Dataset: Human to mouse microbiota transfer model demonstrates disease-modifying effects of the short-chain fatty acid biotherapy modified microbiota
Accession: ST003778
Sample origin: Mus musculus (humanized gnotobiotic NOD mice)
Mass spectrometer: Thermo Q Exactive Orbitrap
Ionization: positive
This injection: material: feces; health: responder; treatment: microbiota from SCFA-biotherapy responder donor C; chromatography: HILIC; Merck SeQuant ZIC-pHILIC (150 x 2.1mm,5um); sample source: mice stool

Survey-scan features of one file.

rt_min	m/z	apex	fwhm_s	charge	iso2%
4.90	302.2092	1.9e6	10	-	-
4.90	360.2376	1.8e6	9	-	-
4.90	444.2129	1.8e6	11	-	-
4.90	307.1662	1.7e6	16	-	-
4.90	244.2020	1.7e6	15	-	-
4.90	409.1979	1.5e6	8	-	-
4.90	275.1610	1.4e6	14	-	-
4.90	299.1612	1.3e6	13	-	-
4.90	496.3054	1.3e6	4	-	-
4.90	283.1541	1.3e6	15	-	-
4.90	354.2036	1.3e6	10	-	-
4.90	303.2164	1.2e6	5	-	-
4.90	265.1433	1.1e6	23	-	-
4.90	271.1665	1.1e6	12	-	-
4.90	310.1776	1.1e6	12	-	-
4.90	285.1825	1.0e6	15	-	-
4.90	324.1924	9.8e5	18	-	-
4.92	542.2720	4.7e6	7	1	-
4.92	378.2493	4.4e6	7	1	-
4.92	452.2401	3.7e6	9	1	-
4.92	227.1285	2.5e6	11	-	-
4.92	535.2763	2.4e6	7	-	-
4.92	325.1765	1.9e6	15	-	-
4.92	213.1245	1.8e6	11	-	-
4.92	340.1881	1.8e6	20	-	-
4.92	247.1333	1.7e6	7	-	-
4.92	495.2465	1.6e6	8	-	-
4.92	347.1610	1.6e6	18	-	-
4.92	401.2048	1.5e6	8	-	-
4.92	534.2934	1.5e6	9	-	-
4.92	360.1573	1.5e6	15	-	-
4.92	348.1572	1.4e6	14	-	-
4.92	423.2243	1.4e6	12	-	-
4.92	573.3247	1.2e6	6	-	-
4.92	328.1879	1.2e6	27	-	-
4.92	366.2032	1.2e6	14	-	-
4.92	509.2626	1.2e6	6	-	-
4.92	362.1937	1.1e6	8	-	-
4.92	253.1437	1.1e6	61	-	-
4.92	578.2817	1.1e6	16	-	-
4.92	327.1747	1.1e6	7	-	-
4.92	237.1491	1.1e6	45	-	-
4.92	293.1239	9.7e5	8	-	-
4.92	607.3109	9.2e5	10	-	-
4.93	425.1922	3.8e6	14	-	-
4.93	518.2620	3.1e6	19	-	-
4.93	263.1408	2.9e6	16	-	-
4.93	334.1773	2.3e6	10	-	-
4.93	611.2664	1.9e6	11	-	-
4.93	442.1652	1.8e6	9	-	-
4.93	479.2512	1.6e6	8	-	-
4.93	367.1877	1.6e6	15	-	-
4.93	442.1983	1.5e6	12	-	-
4.93	465.2348	1.3e6	10	-	-
4.93	351.1926	1.2e6	11	-	-
4.93	456.2130	1.2e6	17	-	-
4.93	491.2474	1.2e6	20	-	-
4.93	507.2823	1.1e6	16	-	-
4.93	267.1593	1.1e6	27	-	-
4.93	273.1701	1.1e6	18	-	-
4.93	230.0849	1.1e6	13	-	-
4.93	368.1840	9.6e5	8	-	-
4.93	451.2101	9.6e5	10	-	-
4.93	212.1284	9.6e5	22	-	-
4.95	369.1651	4.7e6	15	-	-
4.95	389.2055	2.7e6	11	-	-
4.95	337.1768	1.8e6	18	-	-
4.95	506.2806	1.8e6	19	-	-
4.95	407.1821	1.3e6	17	-	-
4.95	424.2062	1.3e6	24	-	-
4.95	288.1808	1.2e6	14	-	-
4.95	406.1983	1.2e6	11	-	-
4.95	359.1816	1.2e6	18	-	-
4.95	318.2038	1.0e6	8	-	-
4.95	298.1772	9.5e5	15	-	-
4.96	395.1816	4.4e6	12	-	-
4.96	391.2093	4.1e6	15	-	-
4.96	358.1983	3.9e6	15	-	-
4.96	222.1131	2.9e6	15	-	-
4.96	318.1675	2.8e6	17	-	-
4.96	245.1388	2.1e6	12	-	-
4.96	380.2648	1.8e6	11	-	-
4.96	431.2150	1.8e6	14	-	-
4.96	322.1774	1.7e6	20	-	-
4.96	448.2205	1.6e6	21	-	-
4.96	423.1797	1.5e6	17	-	-
4.96	375.1892	1.4e6	23	-	-
4.96	450.1770	1.3e6	23	-	-
4.96	245.1504	1.1e6	38	-	-
4.96	437.1940	9.7e5	21	-	-
4.96	151.0759	9.6e5	40	-	-
4.98	326.1730	4.3e6	15	-	-
4.98	296.1619	2.2e6	15	-	-
4.98	209.1180	2.1e6	20	-	-
4.98	232.1744	1.4e6	12	-	-
4.98	204.1237	1.3e6	24	-	-
4.98	379.1875	1.3e6	19	-	-
4.98	363.2380	1.2e6	16	-	-
4.98	442.3167	1.1e6	13	-	-
4.98	245.1752	1.1e6	23	-	-
4.98	303.1925	9.9e5	24	-	-
4.99	479.2149	2.6e6	20	-	-
4.99	335.1608	2.4e6	37	-	-
4.99	427.2193	1.9e6	25	-	-
4.99	242.1141	1.8e6	16	-	-
4.99	408.2127	1.7e6	28	-	-
4.99	335.1253	1.6e6	12	-	-
4.99	255.1595	1.2e6	35	-	-
4.99	370.1693	1.1e6	18	-	-
4.99	309.1824	1.1e6	10	-	-
4.99	348.1769	1.1e6	8	-	-
4.99	285.1454	1.0e6	90	-	-
4.99	264.2408	9.9e5	27	-	-
5.01	306.1490	4.3e6	26	1	-
5.01	269.1512	2.3e6	24	-	-
5.01	344.1834	1.9e6	12	-	-
5.01	339.1553	1.7e6	32	-	-
5.01	241.1440	1.4e6	25	-	-
5.01	394.1976	1.3e6	41	-	-
5.01	383.1931	1.2e6	9	-	-
5.01	304.2487	1.1e6	25	-	-
5.01	243.1345	1.1e6	42	-	-
5.01	345.2120	9.9e5	5	-	-
5.01	293.1499	9.6e5	29	-	-
5.02	239.1395	3.3e6	25	-	-
5.02	325.1393	2.7e6	10	-	-
5.02	365.1717	1.9e6	35	-	-
5.02	320.1621	1.8e6	19	-	-
5.02	266.1390	1.6e6	25	-	-
5.02	300.1570	1.6e6	20	-	-
5.02	314.1725	1.3e6	15	-	-
5.02	257.1503	1.3e6	15	-	-
5.02	379.1520	1.2e6	24	-	-
5.02	274.1080	1.2e6	34	-	-
5.02	326.2079	1.1e6	37	-	-
5.02	229.1822	1.1e6	31	-	-
5.02	330.2036	1.0e6	26	-	-
5.02	426.1962	9.4e5	10	-	-
5.04	184.0610	3.1e6	16	-	-
5.04	217.1549	2.9e6	25	-	-
5.04	323.1605	2.7e6	24	-	-
5.04	336.1440	2.3e6	25	-	-
5.04	324.1436	2.0e6	13	-	-
5.04	240.0694	1.7e6	15	-	-
5.04	309.1569	1.5e6	24	-	-
5.04	333.1450	1.3e6	20	-	-
5.04	362.1237	1.3e6	10	-	-
5.04	375.3302	1.2e6	32	-	-
5.04	393.1670	1.1e6	15	-	-
5.04	284.1489	1.0e6	15	-	-
5.05	400.1390	4.2e6	16	1	-
5.05	273.1240	1.8e6	20	-	-
5.05	320.1131	1.3e6	25	-	-
5.05	232.0974	1.0e6	25	-	-
5.05	394.1497	9.8e5	24	-	-
5.05	246.1239	9.4e5	17	-	-
5.05	420.1662	9.3e5	11	-	-
5.07	188.1287	3.8e6	21	-	-
5.07	363.1557	1.5e6	21	-	-
5.07	367.1503	1.5e6	30	-	-
5.07	334.1285	1.4e6	22	-	-
5.07	329.1148	1.2e6	33	-	-
5.07	405.1686	1.1e6	39	-	-
5.07	272.1612	1.1e6	26	-	-
5.07	332.1502	1.0e6	21	-	-
5.08	283.1289	1.9e6	29	-	-
5.08	337.1400	1.8e6	20	-	-
5.08	249.1262	1.5e6	17	-	-
5.08	212.1497	1.0e6	14	-	-
5.08	411.3627	1.0e6	36	-	-
5.10	304.2122	3.2e6	27	-	-
5.10	310.2745	2.9e6	36	-	-
5.10	316.1388	1.2e6	22	-	-
5.10	239.1502	1.1e6	31	-	-
5.11	210.1130	3.5e6	30	-	-
5.11	353.1703	2.0e6	39	-	-
5.11	172.0973	1.1e6	5	-	-
5.11	271.1541	1.1e6	30	-	-
5.11	339.2896	9.4e5	23	-	-
5.13	254.1388	9.9e5	28	-	-
5.14	276.1811	3.6e6	22	-	-
5.14	229.1552	3.2e6	54	-	-
5.14	327.1547	2.0e6	56	-	-
5.14	261.1453	1.6e6	34	-	-
5.14	375.1561	1.0e6	43	-	-
5.14	277.1185	1.0e6	43	-	-
5.14	370.1491	9.4e5	19	-	-
5.16	658.1984	2.3e6	29	-	-
5.16	377.1926	2.1e6	33	-	-
5.16	312.1580	1.6e6	25	-	-
5.16	232.1548	1.5e6	26	-	-
5.16	148.0972	1.3e6	17	-	-
5.16	287.1612	1.0e6	36	-	-
5.16	381.1660	1.0e6	31	-	-
5.16	338.1595	9.5e5	13	-	-
5.16	215.1395	9.3e5	26	-	-
5.17	254.1141	1.5e6	25	-	-
5.17	246.0978	9.7e5	29	-	-
5.17	490.4262	9.3e5	11	-	-
5.19	377.2671	2.4e6	29	-	-
5.19	377.1708	2.2e6	40	-	-
5.19	282.2796	2.1e6	28	-	-
5.19	438.2989	9.8e5	22	-	-
5.21	269.1137	1.9e6	23	-	-
5.21	556.1558	1.1e6	21	-	-
5.21	413.3783	1.1e6	46	-	-
5.21	354.2723	1.0e6	21	-	-
5.22	300.2901	3.5e6	39	-	-
5.22	295.1657	2.9e6	38	-	-
5.24	206.0847	1.7e6	40	-	-
5.24	298.2746	9.9e5	39	-	-
5.24	421.3468	9.7e5	53	-	-
5.24	234.1493	9.4e5	28	-	-
5.25	338.2776	1.1e6	29	-	-
5.27	342.1540	2.0e6	26	-	-
5.27	133.1015	1.8e6	63	-	-
5.31	220.0899	1.2e6	20	-	-
5.31	247.1545	1.0e6	51	-	-
5.33	228.1962	1.0e6	33	-	-
5.34	324.1584	3.1e6	31	-	-
5.34	443.3804	1.5e6	51	-	-
5.34	371.1933	1.2e6	36	-	-
5.37	246.1704	5.0e6	92	1	-
5.37	234.1341	1.2e6	50	-	-
5.37	194.0821	9.6e5	22	-	-
5.39	423.3626	3.9e6	54	-	-
5.39	235.0606	1.0e6	50	-	-
5.40	197.1179	1.2e6	52	-	-
5.40	383.3312	9.3e5	36	-	-
5.42	471.3476	3.4e6	56	1	-
5.42	476.4111	1.2e6	52	-	-
5.42	333.1451	9.7e5	6	-	-
5.43	520.3665	1.5e6	34	-	-
5.43	424.3663	1.4e6	50	-	-
5.43	304.1382	1.0e6	5	-	-
5.45	459.3823	2.4e6	53	1	-
5.45	191.0921	1.7e6	33	-	-
5.46	279.1715	1.1e6	20	-	-
5.49	624.4478	1.5e6	63	-	-
5.51	431.3165	1.2e6	45	-	-
5.51	332.1499	1.1e6	45	-	-
5.52	105.0548	1.7e6	40	-	-
5.54	488.3745	1.4e6	41	-	-
5.57	440.3608	2.1e6	38	-	-
5.57	509.4041	1.1e6	59	-	-
5.57	468.2537	1.1e6	56	-	-
5.58	558.4524	1.1e6	26	-	-
5.58	489.3578	1.0e6	36	-	-
5.60	316.1532	1.1e6	47	-	-
5.62	245.1863	2.6e6	33	-	-
5.62	104.0708	1.4e6	102	-	-
5.63	121.0650	1.8e6	76	-	-
5.66	437.3418	1.3e6	58	-	-
5.68	616.1877	1.0e6	66	-	-
5.72	132.1022	1.2e6	100	-	-
5.74	171.0656	1.3e6	29	-	-
5.78	491.3736	4.7e6	68	1	-
5.78	506.3848	1.3e6	46	-	-
5.81	265.1554	1.2e6	36	-	-
5.81	416.1718	9.4e5	29	-	-
5.83	138.0917	1.1e6	82	-	-
5.83	300.1803	1.0e6	39	-	-
5.83	498.3947	9.4e5	39	-	-
5.84	508.4007	2.8e6	41	-	-
5.84	475.3780	1.9e6	56	-	-
5.84	431.2778	1.9e6	15	-	-
5.84	391.2853	1.2e6	21	-	-
5.86	362.2540	3.0e6	13	-	-
5.87	240.1235	4.1e6	26	-	-
5.87	639.3245	2.3e6	11	1	-
5.87	338.1731	1.5e6	10	-	-
5.87	453.3422	1.5e6	34	-	-
5.87	291.1957	1.4e6	10	-	-
5.87	549.2908	1.3e6	10	-	-
5.87	230.0847	1.3e6	9	-	-
5.87	332.1825	1.3e6	16	-	-
5.87	274.1077	1.2e6	33	-	-
5.87	334.1783	1.2e6	5	-	-
5.87	288.1801	1.1e6	6	-	-
5.87	367.2101	1.1e6	15	-	-
5.87	360.1580	1.1e6	9	-	-
5.87	275.1612	9.3e5	8	-	-
5.89	351.1544	5.1e6	9	-	-
5.89	222.1130	2.9e6	7	-	-
5.89	209.1179	2.4e6	8	-	-
5.89	244.2017	1.9e6	8	-	-
5.89	397.1971	1.8e6	10	-	-
5.89	389.1707	1.6e6	9	-	-
5.89	425.2404	1.5e6	11	-	-
5.89	410.1629	1.3e6	8	-	-
5.89	541.2663	1.3e6	8	-	-
5.89	394.1494	1.2e6	7	-	-
5.89	245.1387	1.2e6	15	-	-
5.89	367.1866	1.2e6	22	-	-
5.89	368.1338	1.1e6	33	-	-
5.89	378.2490	9.9e5	15	-	-
5.90	556.2988	4.2e6	9	1	-
5.90	240.0693	1.5e6	12	-	-
5.90	348.1560	1.2e6	11	-	-
5.90	304.1184	1.2e6	18	-	-
5.90	518.2614	1.2e6	23	-	-
5.90	402.2853	1.2e6	11	-	-
5.90	444.2124	1.1e6	8	-	-
5.90	232.0972	1.1e6	22	-	-
5.90	167.1071	1.1e6	21	-	-
5.90	306.0975	1.0e6	61	-	-
5.90	249.1257	1.0e6	25	-	-
5.92	400.1390	4.7e6	27	1	-
5.92	369.1648	2.6e6	15	-	-
5.92	276.1811	2.4e6	15	-	-
5.92	336.1439	2.4e6	24	-	-
5.92	242.1140	2.2e6	13	-	-
5.92	425.1928	1.8e6	8	-	-
5.92	350.1232	1.5e6	26	-	-
5.92	338.1228	1.5e6	22	-	-
5.92	273.1240	1.5e6	15	-	-
5.92	453.2354	1.4e6	44	-	-
5.92	395.3006	1.3e6	9	-	-
5.92	400.2697	1.2e6	13	-	-
5.92	296.1619	1.2e6	18	-	-
5.92	258.0793	1.1e6	31	-	-
5.92	335.1251	1.0e6	14	-	-
5.92	578.2810	9.9e5	11	-	-
5.93	391.2089	2.4e6	15	-	-
5.93	322.1275	2.1e6	36	-	-
5.93	186.1131	1.5e6	26	-	-
5.93	308.1499	1.3e6	27	-	-
5.93	340.1868	1.3e6	14	-	-
5.93	542.2711	1.3e6	11	-	-
5.93	298.1474	1.2e6	10	-	-
5.93	381.1662	1.1e6	25	-	-
5.93	320.1618	1.1e6	16	-	-
5.93	479.2139	1.0e6	15	-	-
5.93	241.1440	9.9e5	17	-	-
5.93	212.1498	9.8e5	9	-	-
5.93	185.1290	9.5e5	36	-	-
5.95	226.1079	3.0e6	59	-	-
5.95	239.1394	2.7e6	29	-	-
5.95	296.1491	1.3e6	25	-	-
5.95	346.1287	9.5e5	27	-	-
5.95	450.1767	9.3e5	21	-	-
5.96	355.1866	2.8e6	16	-	-
5.96	364.1390	1.5e6	37	-	-
5.96	303.1347	1.1e6	28	-	-
5.98	255.0871	4.2e6	55	1	-
5.98	380.1340	3.6e6	29	-	-
5.98	279.1352	3.0e6	37	-	-
5.98	144.1022	1.6e6	32	-	-
5.98	309.1444	1.3e6	54	-	-
5.99	309.0868	4.2e6	20	1	-
5.99	280.1176	2.2e6	33	-	-
5.99	282.1332	1.7e6	35	-	-
5.99	148.0972	1.7e6	25	-	-
5.99	347.1602	9.8e5	19	-	-
6.01	241.0708	3.3e6	40	-	-
6.01	325.0919	2.0e6	28	-	-
6.01	231.1345	1.5e6	46	-	-
6.01	199.0608	1.1e6	35	-	-
6.01	405.1679	1.0e6	18	-	-
6.01	276.0874	9.9e5	16	-	-
6.01	304.1029	9.3e5	37	-	-
6.02	264.1235	1.3e6	49	-	-
6.02	265.0976	1.2e6	72	-	-
6.02	277.1187	1.1e6	27	-	-
6.04	210.0768	2.1e6	25	-	-
6.04	323.1604	1.8e6	33	-	-
6.04	266.1390	1.5e6	29	-	-
6.05	188.1286	2.9e6	15	-	-
6.05	238.1080	2.1e6	43	-	-
6.05	261.1454	1.7e6	27	-	-
6.05	258.0977	1.6e6	23	-	-
6.07	222.0768	2.4e6	70	-	-
6.07	240.0871	1.9e6	43	-	-
6.07	228.1599	1.7e6	28	-	-
6.07	338.1384	1.6e6	79	-	-
6.07	270.1340	1.5e6	99	-	-
6.07	237.1238	1.4e6	32	-	-
6.07	263.1030	1.3e6	35	-	-
6.07	305.1495	1.3e6	25	-	-
6.07	328.1386	1.2e6	29	-	-
6.07	229.1817	1.1e6	23	-	-
6.07	146.0603	1.0e6	27	-	-
6.07	287.1247	1.0e6	35	-	-
6.07	332.1133	9.9e5	38	-	-
6.08	310.1289	3.1e6	33	-	-
6.08	306.1488	3.0e6	18	-	-
6.08	292.1179	1.9e6	45	-	-
6.08	152.0710	1.5e6	34	-	-
6.08	234.0771	1.4e6	78	-	-
6.08	254.1143	1.4e6	31	-	-
6.08	227.0920	1.1e6	43	-	-
6.08	87.0442	1.1e6	31	-	-
6.10	196.0974	2.5e6	60	-	-
6.10	141.1138	1.8e6	98	-	-
6.10	316.1386	1.6e6	31	-	-
6.10	312.1438	1.3e6	33	-	-
6.10	208.0974	1.3e6	39	-	-
6.10	319.1278	1.3e6	32	-	-
6.11	203.1395	4.5e6	105	-	-
6.11	228.0871	1.7e6	46	-	-
